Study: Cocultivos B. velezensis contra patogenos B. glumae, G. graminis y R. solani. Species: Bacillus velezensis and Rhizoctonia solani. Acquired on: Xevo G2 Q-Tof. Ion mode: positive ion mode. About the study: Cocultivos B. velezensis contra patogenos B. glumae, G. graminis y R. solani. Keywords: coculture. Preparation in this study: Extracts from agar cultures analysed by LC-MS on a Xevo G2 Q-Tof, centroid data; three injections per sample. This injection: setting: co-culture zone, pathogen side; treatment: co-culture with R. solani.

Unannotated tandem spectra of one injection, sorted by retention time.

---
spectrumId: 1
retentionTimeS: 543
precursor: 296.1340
x: [79.0569, 83.0530, 99.0507, 103.0600, 105.0745, 106.0373, 111.0469, 112.0452, 115.0570, 141.0752, 151.0612, 152.0663, 153.0743, 157.0671, 165.0739, 167.0722, 169.0760, 195.0678, 196.0834, 197.0647, 197.0898, 208.0488, 208.0731, 210.0597, 224.0750, 225.0567, 226.0570, 248.0770, 250.0882, 252.0730, 252.1134, 253.0747, 266.0924, 267.0959, 268.0952, 296.1364]
I: [12, 32, 9, 7, 10, 11, 43, 9, 42, 16, 11, 11, 23, 18, 11, 10, 10, 8, 22, 25, 8, 9, 14, 11, 15, 53, 21, 17, 11, 100, 9, 20, 21, 42, 11, 23]

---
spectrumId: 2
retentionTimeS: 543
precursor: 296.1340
x: [83.0511, 91.0579, 93.0747, 110.0897, 111.0463, 115.0576, 116.0611, 139.0584, 141.0731, 143.0537, 152.0659, 153.0718, 168.0875, 177.0721, 196.0821, 197.0623, 198.0581, 222.0825, 224.0745, 225.0607, 226.0532, 234.0616, 236.0653, 236.0771, 239.0668, 240.0654, 241.0920, 241.8748, 252.0732, 253.0733, 254.1191, 264.1090, 266.0868, 267.0877, 267.1034, 296.1374]
I: [22, 6, 9, 7, 23, 20, 8, 8, 27, 6, 7, 15, 6, 12, 11, 22, 9, 7, 12, 49, 13, 9, 6, 6, 11, 7, 7, 7, 100, 14, 6, 6, 38, 10, 6, 25]

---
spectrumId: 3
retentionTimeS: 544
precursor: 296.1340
x: [67.0618, 69.0726, 81.0723, 83.0495, 88.0817, 91.0576, 105.0348, 111.0446, 115.0617, 130.0749, 133.1024, 139.0540, 141.0760, 152.0667, 154.0815, 168.0580, 171.0436, 171.0846, 176.0652, 183.0454, 193.0584, 195.0443, 196.0837, 197.0665, 210.0981, 223.0479, 223.0818, 224.0503, 225.0630, 226.0592, 234.0612, 235.0661, 251.1034, 252.0727, 266.0918, 267.0967]
I: [13, 17, 10, 18, 18, 35, 13, 53, 9, 9, 10, 22, 57, 13, 12, 23, 10, 10, 9, 16, 27, 10, 22, 39, 22, 27, 14, 24, 64, 34, 19, 11, 14, 100, 25, 35]

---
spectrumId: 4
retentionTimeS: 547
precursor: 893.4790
x: [184.1146, 196.0756, 199.0958, 200.1052, 240.0988, 257.1433, 270.1116, 271.1482, 287.1574, 315.1835, 324.1553, 359.1967, 371.1665, 397.2254, 747.4191, 748.4094, 748.4409, 749.4355, 765.4254, 766.4391, 793.4214, 805.4049, 806.4508, 893.4784]
I: [1, 1, 1, 1, 1, 1, 1, 1, 1, 1, 1, 1, 1, 1, 5, 1, 1, 1, 6, 2, 1, 1, 1, 100]

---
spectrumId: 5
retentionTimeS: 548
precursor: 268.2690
x: [69.0725, 86.0993, 157.1017, 268.2689]
I: [5, 100, 10, 91]

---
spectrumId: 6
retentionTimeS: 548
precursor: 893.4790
x: [111.0439, 116.0614, 139.0758, 170.0956, 199.0960, 201.1082, 214.1243, 255.0856, 263.1163, 271.1562, 277.8655, 314.1313, 331.1788, 419.2391, 499.2603, 547.2979, 703.3990, 719.7491, 747.4125, 748.4232, 765.4311, 766.4036, 766.4449, 793.4283, 893.4788]
I: [1, 1, 1, 1, 1, 1, 1, 1, 1, 1, 1, 1, 1, 1, 1, 1, 1, 1, 4, 4, 7, 1, 1, 1, 100]

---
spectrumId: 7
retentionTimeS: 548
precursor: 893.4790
x: [86.1104, 111.0443, 182.0674, 226.0476, 239.0931, 243.1317, 271.1486, 271.1587, 271.1692, 289.1358, 299.1143, 324.1574, 333.2038, 356.9506, 397.1937, 440.2516, 472.0269, 484.2487, 494.4246, 537.3263, 598.9488, 677.3448, 704.4322, 747.4097, 747.7670, 748.4114, 749.4071, 749.4508, 765.4141, 765.4678, 766.2389, 766.4175, 766.4871, 793.4517, 813.6430, 893.4783]
I: [1, 1, 1, 1, 1, 1, 1, 3, 1, 1, 1, 1, 1, 1, 1, 1, 1, 1, 1, 1, 1, 2, 1, 7, 1, 2, 1, 2, 7, 2, 1, 3, 1, 2, 1, 100]

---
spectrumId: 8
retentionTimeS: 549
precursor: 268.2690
x: [84.0833, 86.0996, 87.1031, 112.0779, 142.1282, 268.2692]
I: [8, 90, 10, 5, 6, 100]

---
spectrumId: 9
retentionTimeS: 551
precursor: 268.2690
x: [86.0998, 140.1137, 156.1435, 268.2702]
I: [84, 5, 4, 100]

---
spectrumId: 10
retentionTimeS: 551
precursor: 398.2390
x: [121.0315, 149.0271, 150.0282, 240.1082, 252.0696, 266.0875, 267.0926]
I: [5, 100, 12, 17, 5, 8, 5]

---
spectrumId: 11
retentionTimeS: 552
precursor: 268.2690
x: [71.0885, 86.0990, 93.0717, 140.1108, 157.1502, 268.2698]
I: [5, 100, 4, 5, 6, 100]

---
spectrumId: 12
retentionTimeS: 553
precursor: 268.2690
x: [74.9419, 84.0827, 86.1000, 87.1005, 142.1283, 155.0855, 156.1386, 170.1540, 171.1059, 174.9770, 268.2685]
I: [6, 7, 71, 6, 4, 3, 8, 5, 4, 3, 100]

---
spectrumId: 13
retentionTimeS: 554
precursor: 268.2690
x: [86.1002, 87.0960, 91.0610, 99.0704, 112.0743, 121.0937, 122.9182, 124.0863, 133.1035, 136.0974, 140.9716, 142.0790, 142.1229, 151.0638, 156.9843, 161.0928, 170.1549, 171.1216, 174.0743, 189.1185, 266.2511, 268.2709]
I: [65, 4, 9, 3, 3, 3, 4, 3, 3, 3, 5, 3, 4, 3, 3, 3, 5, 3, 3, 3, 3, 100]

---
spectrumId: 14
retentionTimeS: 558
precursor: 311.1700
x: [118.0817, 133.1050, 135.0476, 136.0506, 146.0756, 161.0997, 162.1033]
I: [11, 4, 58, 5, 17, 100, 10]

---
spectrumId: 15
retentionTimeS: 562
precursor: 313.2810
x: [55.0598, 57.0751, 73.0464, 79.0571, 81.0722, 83.0885, 85.1030, 95.0876, 105.0719, 107.0875, 109.1052, 112.9611, 133.0995, 135.0523, 161.1039, 162.1037, 162.9780, 163.1040, 191.0068, 191.9995, 192.9868, 205.0219, 206.0172, 207.0376, 207.0761, 209.0125, 210.0191, 225.0455, 248.9928, 250.9739, 265.0206, 265.0383, 266.0237, 267.0026, 268.9903, 281.0646]
I: [7, 11, 46, 7, 20, 19, 7, 25, 10, 8, 16, 7, 10, 7, 26, 29, 10, 8, 18, 14, 49, 21, 11, 33, 19, 7, 19, 7, 100, 18, 35, 13, 9, 9, 21, 25]

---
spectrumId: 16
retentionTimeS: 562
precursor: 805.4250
x: [120.0809, 140.0859, 182.0551, 182.0907, 214.1158, 237.0861, 239.1060, 270.1160, 271.1560, 283.1148, 284.1247, 287.1477, 313.0708, 315.1788, 324.1519, 331.1805, 351.1749, 358.1874, 371.1753, 395.2023, 395.2231, 396.2271, 439.2261, 440.2311, 500.2597, 571.2995, 587.3348, 659.3549, 660.3721, 661.3517, 661.3995, 677.3737, 705.3632, 705.3934, 717.3682, 805.4240]
I: [1, 1, 2, 1, 1, 3, 2, 2, 3, 1, 1, 2, 1, 1, 4, 1, 1, 2, 3, 1, 1, 2, 2, 2, 1, 1, 1, 11, 5, 1, 1, 13, 3, 1, 2, 100]

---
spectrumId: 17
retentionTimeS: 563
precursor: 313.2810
x: [67.0579, 73.0484, 81.0730, 83.0522, 88.0794, 91.0608, 95.0878, 106.0881, 109.1023, 111.1223, 119.0003, 133.1059, 135.0454, 146.0776, 161.1097, 171.0899, 177.9926, 187.1776, 191.0087, 192.0079, 192.9976, 205.0233, 207.0275, 207.0386, 207.0485, 208.0373, 210.9957, 222.9471, 248.9925, 249.1668, 249.9949, 250.9585, 254.9226, 265.0309, 267.0286, 281.0609]
I: [7, 12, 30, 7, 12, 5, 17, 14, 20, 5, 7, 5, 7, 6, 6, 5, 5, 10, 18, 8, 19, 25, 8, 9, 8, 7, 11, 5, 100, 10, 35, 7, 7, 26, 4, 10]

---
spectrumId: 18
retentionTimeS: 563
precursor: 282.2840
x: [67.0477, 67.0584, 69.0732, 72.0825, 77.0411, 79.0571, 81.0729, 83.0518, 83.0885, 84.0924, 86.0652, 86.0982, 91.0588, 93.0726, 94.0753, 95.0887, 96.0944, 97.0675, 97.1048, 98.1050, 100.0775, 105.0732, 107.0901, 108.0939, 109.1047, 111.0832, 111.1208, 114.0948, 121.1054, 123.1189, 125.1009, 135.1214, 136.1260, 149.1385, 203.0122, 240.2772]
I: [7, 17, 68, 13, 13, 50, 65, 14, 100, 6, 10, 9, 43, 88, 10, 65, 8, 29, 71, 7, 21, 11, 48, 6, 22, 27, 11, 7, 36, 6, 7, 18, 10, 10, 8, 9]

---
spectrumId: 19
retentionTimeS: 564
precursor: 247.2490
x: [66.0347, 67.0522, 77.0417, 78.9862, 79.0585, 81.0382, 81.0586, 82.0789, 83.0618, 83.0905, 91.0590, 93.0743, 94.0722, 95.0924, 107.0881, 121.1073, 124.0914, 125.0890, 132.9101, 133.0208, 133.1031, 135.0001, 144.0847, 147.1123, 148.0936, 149.9099, 162.9760, 167.9202, 178.9660, 191.0061, 191.0174, 192.0121, 194.9576, 204.0863, 207.0424, 209.0149]
I: [7, 6, 6, 22, 17, 7, 8, 6, 26, 6, 29, 43, 10, 7, 17, 23, 100, 14, 8, 6, 6, 6, 6, 6, 13, 12, 8, 8, 8, 43, 11, 6, 9, 6, 17, 19]

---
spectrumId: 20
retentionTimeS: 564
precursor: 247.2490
x: [67.0589, 77.0417, 78.0523, 79.0576, 80.0609, 82.9776, 83.0637, 91.0578, 93.0743, 95.0911, 105.0198, 105.0721, 107.0594, 107.0915, 108.0597, 109.1048, 121.1002, 124.0889, 125.0908, 132.9024, 133.0181, 133.1019, 135.1241, 145.1053, 148.0930, 149.9165, 150.9179, 152.0887, 164.9889, 165.9973, 173.1310, 178.9675, 179.1810, 191.0016, 191.0209, 204.0832]
I: [13, 12, 8, 15, 14, 6, 19, 48, 41, 42, 7, 13, 24, 13, 7, 7, 8, 100, 7, 6, 6, 6, 6, 7, 17, 23, 7, 8, 41, 9, 8, 12, 7, 38, 9, 7]

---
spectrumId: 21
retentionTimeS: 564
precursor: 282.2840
x: [55.0588, 67.0578, 69.0725, 71.0892, 72.0857, 77.0419, 79.0572, 80.0601, 81.0729, 82.0757, 83.0527, 83.0883, 84.0884, 86.0649, 86.1004, 91.0577, 93.0732, 94.0783, 95.0890, 96.0895, 97.0683, 97.1046, 100.0787, 105.0727, 107.0894, 109.1035, 111.0831, 111.1215, 114.0945, 121.1032, 122.1003, 125.1020, 135.1203, 240.2721]
I: [6, 16, 52, 8, 6, 24, 47, 5, 61, 7, 12, 84, 6, 14, 6, 23, 100, 5, 54, 5, 47, 53, 27, 10, 52, 20, 22, 6, 14, 19, 6, 8, 20, 12]

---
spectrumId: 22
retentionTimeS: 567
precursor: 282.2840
x: [55.0593, 67.0549, 69.0739, 71.0914, 72.0847, 77.0427, 79.0582, 81.0737, 82.0754, 83.0510, 83.0887, 86.0654, 91.0579, 93.0741, 95.0887, 96.0904, 97.0671, 97.1044, 98.1067, 100.0802, 100.1155, 105.0734, 107.0891, 109.1029, 111.0851, 111.1223, 114.0959, 121.1036, 123.1220, 125.0992, 135.1224, 139.1153, 149.1349, 164.1564, 185.2134, 240.2750]
I: [13, 29, 64, 15, 14, 18, 63, 59, 8, 9, 100, 16, 49, 65, 65, 9, 56, 82, 6, 25, 11, 8, 51, 39, 30, 9, 19, 37, 14, 12, 32, 14, 27, 18, 8, 28]

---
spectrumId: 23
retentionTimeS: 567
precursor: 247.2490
x: [77.0425, 79.0519, 79.0631, 81.0715, 83.0629, 91.0619, 93.0745, 107.0634, 118.0885, 120.0911, 124.0909, 125.0999, 133.1113, 135.1266, 148.0866, 148.0957, 149.0931, 151.0581, 152.0605, 152.1138, 163.9346, 166.0463, 167.9164, 176.0684, 177.0763, 177.1023, 185.9359, 203.0756, 203.2501, 207.0386, 231.0632]
I: [6, 6, 6, 6, 30, 8, 5, 19, 5, 6, 100, 12, 5, 5, 6, 6, 5, 13, 10, 5, 5, 5, 16, 5, 8, 11, 5, 6, 5, 5, 5]

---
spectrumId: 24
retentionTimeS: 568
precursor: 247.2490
x: [77.0465, 91.0589, 93.0760, 95.0896, 105.0758, 107.0894, 116.0661, 117.0075, 122.1118, 124.0905, 125.0971, 129.9112, 132.9132, 135.0399, 149.0861, 149.9124, 151.0247, 162.9731, 166.0823, 168.9285, 176.0647, 191.9470, 192.9964, 204.0866]
I: [6, 5, 4, 4, 11, 8, 7, 8, 5, 100, 4, 5, 6, 10, 9, 19, 5, 16, 4, 4, 13, 6, 5, 4]

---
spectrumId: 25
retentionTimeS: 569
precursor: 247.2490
x: [72.0451, 81.0781, 83.0622, 107.0652, 115.0589, 124.0908, 130.9146, 132.9092, 132.9212, 147.9079, 148.0905, 149.9101, 150.1821, 150.9252, 156.9799, 165.1187, 170.9300, 177.0708, 178.0631, 178.0787, 181.1053, 189.1278, 191.0097, 201.0647, 204.0800, 205.0887, 217.1104, 233.1286]
I: [6, 13, 15, 13, 7, 100, 6, 9, 5, 6, 14, 28, 6, 7, 8, 15, 9, 20, 17, 6, 9, 7, 7, 12, 7, 28, 7, 9]

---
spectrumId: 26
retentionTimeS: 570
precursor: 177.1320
x: [77.0421, 78.0466, 79.0575, 91.0566, 92.0600, 93.0705, 103.0558, 104.0641, 105.0731, 106.0808, 107.0521, 115.0579, 116.0622, 117.0723, 118.0811, 119.0525, 119.0885, 120.0917, 121.0732, 122.0746, 127.0545, 128.0679, 129.0726, 132.0617, 133.0695, 133.1040, 134.1136, 135.0884, 137.1005, 147.0830]
I: [34, 8, 26, 100, 10, 6, 30, 9, 48, 7, 20, 45, 10, 28, 9, 4, 54, 8, 4, 22, 4, 9, 15, 4, 9, 16, 5, 5, 13, 11]

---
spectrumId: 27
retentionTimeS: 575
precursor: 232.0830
x: [105.0395, 126.0369, 150.0496, 151.0582, 152.0644, 176.0668, 177.0709, 178.0757, 201.0606, 202.0692, 203.0778, 204.0840, 232.0805]
I: [4, 5, 7, 40, 9, 100, 39, 9, 5, 9, 59, 19, 9]

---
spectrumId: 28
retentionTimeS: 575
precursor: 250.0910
x: [77.0423, 104.0546, 105.0368, 151.0588, 152.0636, 175.0573, 176.0665, 177.0718, 178.0801, 201.0621, 202.0686, 203.0780, 204.0846, 205.0902, 232.0819]
I: [11, 5, 10, 30, 6, 5, 87, 49, 19, 5, 12, 100, 47, 5, 11]

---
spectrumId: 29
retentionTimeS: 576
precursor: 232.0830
x: [150.0505, 151.0583, 152.0650, 175.0583, 176.0665, 177.0715, 178.0750, 201.0640, 202.0695, 203.0782, 204.0847, 232.0829]
I: [5, 37, 5, 4, 100, 41, 7, 7, 11, 74, 27, 10]

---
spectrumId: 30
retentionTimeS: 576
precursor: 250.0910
x: [77.0423, 105.0368, 150.0503, 151.0580, 152.0642, 175.0583, 176.0663, 177.0723, 178.0789, 202.0701, 203.0776, 204.0845, 205.0893, 232.0815]
I: [12, 13, 4, 30, 7, 5, 99, 56, 22, 10, 100, 65, 6, 12]

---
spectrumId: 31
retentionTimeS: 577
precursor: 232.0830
x: [77.0416, 150.0506, 151.0579, 152.0638, 175.0583, 176.0665, 177.0713, 178.0738, 202.0698, 203.0781, 204.0844, 232.0811]
I: [4, 5, 41, 7, 4, 100, 36, 5, 14, 71, 25, 14]

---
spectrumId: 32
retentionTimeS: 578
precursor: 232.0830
x: [126.0373, 150.0493, 151.0581, 152.0641, 176.0663, 177.0712, 178.0789, 201.0606, 202.0687, 203.0776, 204.0846, 232.0818]
I: [4, 5, 38, 8, 100, 43, 5, 6, 12, 66, 30, 12]

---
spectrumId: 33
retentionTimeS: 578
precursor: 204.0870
x: [104.0528, 150.0506, 151.0586, 152.0659, 175.0568, 176.0653, 177.0689, 178.0638, 178.0795, 201.0629, 202.0698, 204.0849]
I: [5, 17, 37, 22, 19, 100, 49, 5, 19, 11, 33, 77]

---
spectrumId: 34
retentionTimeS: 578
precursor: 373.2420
x: [70.0690, 81.0726, 88.0761, 91.0614, 92.0584, 95.0804, 106.0870, 111.1029, 127.0519, 176.0592, 218.9214, 229.1293, 241.1044, 250.9686, 251.1820, 255.9537, 266.9985, 283.3040, 296.9156, 300.0638, 341.2262, 373.2412]
I: [13, 6, 5, 6, 7, 11, 7, 6, 4, 6, 9, 8, 7, 4, 4, 4, 5, 5, 7, 6, 7, 100]

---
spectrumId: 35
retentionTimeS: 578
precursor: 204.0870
x: [150.0497, 151.0582, 152.0634, 174.0492, 175.0571, 176.0656, 177.0500, 177.0588, 177.0735, 178.0751, 201.0629, 202.0700, 204.0850]
I: [11, 35, 21, 5, 17, 100, 9, 16, 52, 20, 10, 22, 76]

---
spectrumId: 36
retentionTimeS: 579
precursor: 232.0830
x: [150.0507, 151.0581, 152.0624, 175.0567, 176.0665, 177.0705, 178.0756, 202.0696, 203.0780, 204.0833, 232.0830]
I: [4, 35, 7, 6, 100, 40, 6, 14, 65, 25, 12]

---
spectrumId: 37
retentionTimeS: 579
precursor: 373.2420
x: [77.0408, 91.0565, 95.0957, 106.0903, 107.0503, 108.0953, 119.0883, 121.0677, 129.0376, 131.0810, 131.0962, 133.0658, 133.9699, 159.1081, 162.8975, 165.0437, 172.9835, 178.0791, 179.0058, 182.8723, 189.0982, 195.1246, 229.1383, 230.1284, 263.0685, 268.0007, 268.9839, 303.2738, 343.0849, 373.2403]
I: [5, 6, 8, 14, 5, 5, 16, 6, 7, 9, 5, 6, 5, 6, 5, 6, 6, 5, 5, 5, 5, 5, 5, 5, 5, 5, 8, 5, 5, 100]

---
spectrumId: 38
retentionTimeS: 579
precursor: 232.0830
x: [126.0395, 150.0487, 151.0584, 152.0623, 175.0603, 176.0660, 177.0698, 178.0745, 201.0636, 202.0686, 203.0781, 204.0857, 205.0887, 232.0833]
I: [5, 10, 44, 12, 7, 100, 43, 7, 9, 16, 83, 36, 9, 17]

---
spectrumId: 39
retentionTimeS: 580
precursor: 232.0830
x: [126.0355, 150.0592, 151.0577, 152.0630, 175.0566, 176.0656, 177.0719, 201.0570, 202.0702, 203.0777, 204.0831, 205.0886, 212.8976]
I: [7, 6, 54, 14, 7, 100, 39, 5, 13, 51, 33, 9, 5]

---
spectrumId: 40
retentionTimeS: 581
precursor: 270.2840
x: [78.0368, 81.0692, 88.0804, 95.0880, 99.1001, 102.0951, 102.1020, 103.1051, 107.0583, 116.1094, 117.1144, 126.0425, 129.0760, 130.1336, 151.0584, 152.0237, 152.0680, 152.0928, 161.1400, 176.0502, 176.0667, 177.0726, 186.2075, 189.1144, 200.1989, 201.0636, 203.0772, 203.8815, 204.0858, 205.0604, 205.0779, 213.1229, 224.0431, 230.1400, 232.0823, 270.2871]
I: [6, 7, 5, 6, 4, 15, 4, 6, 11, 4, 4, 10, 5, 5, 26, 5, 12, 15, 4, 18, 71, 47, 6, 5, 9, 5, 100, 5, 38, 4, 4, 5, 4, 4, 84, 42]
